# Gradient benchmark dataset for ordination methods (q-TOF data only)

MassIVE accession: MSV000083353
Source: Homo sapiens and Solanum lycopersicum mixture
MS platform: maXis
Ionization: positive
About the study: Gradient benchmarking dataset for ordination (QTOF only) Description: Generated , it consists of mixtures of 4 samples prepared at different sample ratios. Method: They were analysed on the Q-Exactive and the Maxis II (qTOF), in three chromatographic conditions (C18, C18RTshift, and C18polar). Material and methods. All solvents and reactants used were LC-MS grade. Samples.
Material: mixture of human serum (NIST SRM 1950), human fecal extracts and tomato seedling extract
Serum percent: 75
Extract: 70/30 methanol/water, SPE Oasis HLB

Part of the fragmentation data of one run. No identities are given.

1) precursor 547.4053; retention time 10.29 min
293.180=19; 294.188=3; 311.190=100; 312.192=18; 313.178=2
329.201=45; 330.203=8; 334.205=4

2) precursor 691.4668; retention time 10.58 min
167.098=5; 184.075=83; 185.077=12; 301.938=5; 397.206=6
603.036=8; 622.025=6; 633.453=5; 691.462=100

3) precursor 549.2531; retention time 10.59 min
195.110=8; 494.006=7; 521.257=12; 549.248=100

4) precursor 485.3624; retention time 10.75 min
165.095=5; 209.086=6; 227.093=5; 233.114=8; 243.241=6
321.277=100; 322.284=15; 323.290=6; 333.173=6; 483.380=5
485.357=96

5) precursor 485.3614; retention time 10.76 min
197.075=3; 237.012=4; 238.919=4; 248.933=3; 319.210=3
321.276=91; 322.279=13; 337.205=3; 458.074=3; 483.376=13
485.359=100

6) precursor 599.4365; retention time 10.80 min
165.092=3; 221.154=5; 233.154=3; 319.196=30; 320.199=4
337.205=100; 338.209=24; 352.236=3; 355.216=7; 360.222=3

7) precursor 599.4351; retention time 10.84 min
93.069=5; 107.077=5; 157.106=6; 165.083=5; 167.095=4
171.114=6; 173.133=7; 177.058=7; 188.128=5; 197.138=9
200.159=4; 207.123=5; 208.124=4; 213.126=8; 237.151=5
264.903=5; 295.168=4; 319.193=61; 320.195=20; 320.235=5
337.155=7; 337.205=100; 338.211=29; 339.209=5; 352.245=7
355.209=5; 360.223=4; 558.015=4

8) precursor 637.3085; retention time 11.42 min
147.119=12; 189.163=2; 239.049=7; 260.995=3; 295.110=3
337.024=54; 338.028=5; 393.088=60; 394.090=7; 469.116=13
470.120=2; 525.180=50; 526.181=18; 527.191=2; 581.241=100
582.246=29; 583.248=6; 637.305=20

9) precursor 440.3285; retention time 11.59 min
95.089=1; 119.086=1; 137.062=1; 138.062=1; 158.036=25
159.038=2; 160.052=3; 176.050=1; 179.000=1; 199.074=3
201.019=1; 203.179=1; 213.086=1; 214.100=1; 232.066=1
271.058=1; 303.264=1; 305.283=15; 306.288=2; 334.185=1
351.186=1; 381.182=1; 438.198=1; 440.327=100

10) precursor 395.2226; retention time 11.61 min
116.976=27; 131.002=30; 143.001=14; 144.997=13; 145.017=18
148.965=27; 149.013=10; 150.957=10; 153.023=12; 156.980=10
157.017=21; 158.998=13; 161.013=11; 167.038=9; 169.032=11
170.996=20; 171.032=12; 173.012=28; 174.991=98; 176.987=34
177.007=51; 179.003=8; 181.054=17; 184.988=14; 185.010=22
185.049=9; 187.008=14; 189.007=100; 191.003=29; 195.071=18
199.002=8; 199.028=13; 201.023=12; 203.022=15; 209.084=11
213.041=9

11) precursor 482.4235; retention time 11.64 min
81.074=26; 85.031=48; 202.064=100; 319.266=38; 467.341=30

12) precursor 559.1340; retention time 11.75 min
109.104=2; 162.911=1; 166.132=2; 207.033=2; 219.027=1
223.068=4; 224.068=6; 225.043=5; 226.057=2; 227.040=6
229.022=2; 247.179=1; 283.045=2; 284.046=1; 285.001=2
286.011=6; 287.003=3; 299.063=4; 300.062=3; 301.062=6
320.195=2; 323.149=1; 355.065=3; 356.075=2; 357.063=5
360.064=1; 559.130=100

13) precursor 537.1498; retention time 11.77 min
142.028=5; 147.120=5; 149.049=8; 167.057=10; 223.066=72
224.062=9; 225.045=93; 226.045=19; 227.042=11; 245.193=4
267.001=17; 267.998=6; 268.982=8; 281.055=16; 282.061=5
283.026=5; 283.052=5; 284.042=4; 285.010=100; 286.010=23
287.010=13; 288.013=4; 299.064=89; 300.062=22; 301.064=12
303.017=29; 304.024=5; 355.070=97; 356.070=30; 357.062=10
358.065=4; 359.028=9; 371.099=10; 372.105=5; 373.085=9
535.275=29

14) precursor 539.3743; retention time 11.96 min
118.064=4; 165.085=4; 184.043=4; 237.109=4; 256.269=8
257.266=4; 282.283=7; 283.267=10; 285.012=4; 293.081=4
299.306=4; 311.296=13; 312.296=5; 325.164=5; 337.196=5
355.198=4; 357.071=5; 379.148=4; 395.256=100; 396.256=40
397.250=4; 400.198=4; 536.266=9; 537.287=14; 537.406=8
539.370=74

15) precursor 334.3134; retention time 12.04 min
91.054=5; 106.073=5; 111.068=8; 137.084=6; 140.121=5
151.112=18; 152.113=6; 180.151=5; 189.002=5; 194.149=5
218.855=6; 220.887=5; 238.211=5; 266.284=6; 334.309=100

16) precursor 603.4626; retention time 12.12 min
109.099=4; 241.050=4; 321.209=16; 339.154=5; 339.221=100
340.223=19; 357.234=24; 358.240=4; 558.026=4; 601.435=5

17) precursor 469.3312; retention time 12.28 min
159.087=10; 187.039=100; 188.041=18; 188.073=40; 189.047=5
205.067=6; 205.097=5; 243.023=5; 305.294=5; 323.016=5
467.225=7

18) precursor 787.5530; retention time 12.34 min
184.074=100; 185.076=7; 186.080=3; 357.279=3; 358.288=2
395.254=8; 397.276=4; 415.290=6; 524.498=5; 525.506=2
784.594=3; 785.584=2; 787.549=61

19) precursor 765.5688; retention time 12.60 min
105.072=4; 124.996=4; 137.140=5; 145.104=4; 177.128=5
184.076=100; 186.074=14; 187.035=4; 187.090=6; 201.162=5
215.154=4; 247.166=7; 261.189=6; 309.256=37; 310.266=16
319.226=4; 337.256=10; 355.264=59; 356.267=18; 357.277=42
357.327=4; 358.285=18; 359.288=4; 373.274=65; 374.282=8
391.287=20; 392.291=6; 762.616=5

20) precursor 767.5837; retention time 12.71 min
147.118=3; 149.131=5; 184.073=59; 185.078=5; 195.133=6
201.163=5; 211.149=3; 215.184=10; 221.153=9; 223.169=5
235.173=4; 247.173=11; 261.184=7; 275.205=3; 312.279=4
339.267=9; 340.285=3; 355.265=8; 357.210=5; 357.278=100
358.284=26; 359.289=6; 713.551=4

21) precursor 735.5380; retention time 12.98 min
95.078=3; 124.995=5; 133.105=3; 151.075=5; 151.093=4
152.077=6; 165.091=6; 184.023=3; 184.075=100; 185.079=11
328.154=4; 342.277=3; 414.295=4; 544.499=4; 592.438=67
593.445=24; 610.390=4; 610.448=41; 611.453=21; 612.458=4
663.151=3; 695.098=4; 716.533=3; 717.515=37; 718.524=17
719.526=5; 733.444=3; 733.532=8; 735.532=34

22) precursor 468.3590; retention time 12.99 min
166.090=5; 186.068=27; 188.085=5; 305.284=10; 468.360=100

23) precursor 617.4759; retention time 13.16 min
170.049=3; 212.913=4; 247.921=4; 247.990=3; 267.944=3
268.984=4; 270.925=3; 274.936=4; 289.943=9; 291.948=8
292.927=4; 293.246=4; 329.962=4; 331.953=11; 332.942=3
333.949=7; 335.214=7; 337.229=16; 350.947=4; 352.941=5
353.958=4; 393.969=20; 411.978=4; 413.974=13; 414.968=6
415.973=16; 455.987=24; 457.980=9; 475.991=18; 477.994=34
540.006=71; 558.018=30; 602.022=3; 615.461=50; 615.576=5
617.474=100

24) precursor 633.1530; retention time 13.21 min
208.032=2; 223.061=3; 224.047=2; 224.069=3; 225.048=6
226.042=3; 227.037=3; 267.005=2; 271.909=2; 283.050=3
285.009=3; 286.013=3; 287.007=3; 288.000=2; 299.070=5
300.054=3; 301.067=10; 302.058=2; 342.021=2; 355.067=9
356.075=9; 357.069=10; 358.068=4; 359.034=4; 361.022=2
373.093=3; 374.078=2; 375.080=3; 431.081=2; 633.149=100

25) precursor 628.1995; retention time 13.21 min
115.090=2; 149.052=3; 167.057=14; 168.057=2; 223.064=63
224.065=13; 225.043=22; 226.047=3; 227.040=5; 239.093=3
267.000=7; 281.052=10; 285.009=42; 286.011=12; 287.006=7
297.082=6; 299.063=59; 300.063=15; 301.066=7; 303.021=6
304.022=5; 341.017=5; 342.024=3; 355.071=100; 356.072=23
357.070=14; 359.029=31; 360.026=9; 361.025=5; 365.310=3
371.102=9; 372.102=8; 373.083=8; 429.093=8; 430.086=3
625.042=3

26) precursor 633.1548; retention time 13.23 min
149.047=1; 167.056=1; 169.052=1; 223.065=6; 224.068=2
225.043=4; 226.056=2; 227.041=3; 228.041=1; 268.994=1
282.051=1; 283.050=1; 285.009=4; 286.012=3; 287.009=3
288.008=1; 299.061=2; 300.064=4; 301.063=3; 302.061=1
303.027=1; 305.022=1; 355.073=4; 356.070=4; 357.070=8
358.068=3; 359.031=1; 359.058=2; 360.031=2; 361.026=2
362.025=1; 372.103=1; 373.098=2; 375.083=1; 432.086=1
633.150=100

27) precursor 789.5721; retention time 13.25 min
184.075=12; 185.081=2; 186.079=1; 357.279=1; 358.286=1
359.286=2; 397.175=1; 397.274=4; 398.277=2; 415.284=5
416.285=1; 456.331=1; 786.589=1; 787.599=1; 789.562=100

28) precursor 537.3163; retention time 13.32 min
203.018=4; 237.111=4; 256.269=4; 282.275=5; 283.273=4
311.299=6; 535.265=12; 537.309=100

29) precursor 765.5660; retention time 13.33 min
86.073=3; 124.985=3; 125.004=3; 135.118=3; 149.132=4
161.134=6; 175.101=3; 175.149=3; 184.075=94; 185.077=19
186.078=6; 195.137=6; 211.147=3; 215.192=4; 217.159=3
217.193=3; 227.178=4; 229.180=4; 243.210=3; 249.182=4
275.202=3; 309.258=3; 319.242=6; 337.252=6; 338.254=6
339.263=7; 355.266=48; 356.262=13; 357.278=100; 358.279=13
359.286=6; 373.274=16; 374.287=5; 375.279=3; 478.338=3

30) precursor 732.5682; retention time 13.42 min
161.131=3; 184.074=100; 185.077=5; 201.162=7; 207.139=3
215.177=5; 241.196=3; 247.173=4; 275.202=6; 339.268=7
357.243=5; 357.278=18; 358.284=9; 414.302=20; 415.304=7
